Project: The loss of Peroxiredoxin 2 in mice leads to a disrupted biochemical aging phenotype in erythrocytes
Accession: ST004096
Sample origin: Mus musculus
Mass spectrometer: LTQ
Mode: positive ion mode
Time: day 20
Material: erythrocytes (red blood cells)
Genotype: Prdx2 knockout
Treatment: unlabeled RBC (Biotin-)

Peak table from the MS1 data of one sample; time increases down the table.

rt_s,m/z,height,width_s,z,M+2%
241,474.4,1.1e4,3,-,-
241,540.6,1.1e4,3,-,-
241,329.9,3.3e4,13,-,-
241,540.3,3.1e4,2,-,-
241,533.2,2.0e4,2,-,-
241,534.1,1.5e4,2,-,-
241,407.4,1.3e4,11,-,-
242,311.1,1.1e4,12,-,-
242,475.6,2.9e4,3,-,-
242,296.1,1.5e4,3,-,-
242,336.2,1.3e4,4,-,-
242,496.0,2.0e4,3,1,-
243,412.8,1.7e4,10,-,-
243,813.1,1.2e4,3,-,-
243,337.0,1.2e4,8,-,-
243,555.2,1.7e4,2,-,-
243,556.2,1.2e4,3,-,-
244,564.2,1.5e4,3,1,-
244,562.2,1.8e4,2,1,-
245,254.1,3.7e4,2,-,-
245,474.8,1.2e4,4,-,-
245,268.1,2.8e4,3,-,-
246,584.1,1.7e4,3,-,-
246,499.2,1.7e4,2,-,-
246,584.9,1.1e4,2,-,-
246,411.1,5.7e4,7,-,-
246,476.5,1.7e4,2,-,-
247,155.1,4.0e4,17,-,-
247,126.2,1.3e4,5,-,-
247,116.2,2.8e4,40,-,-
247,440.1,1.1e4,2,-,-
247,332.3,3.4e4,2,1,-
247,599.5,2.3e4,1,-,-
247,338.1,1.1e4,12,-,-
248,356.2,5.5e4,2,-,-
248,357.2,2.3e4,2,1,-
248,606.4,1.4e4,3,-,-
248,270.1,3.7e4,2,-,-
249,329.2,2.2e4,5,-,-
249,287.0,1.7e4,5,-,-
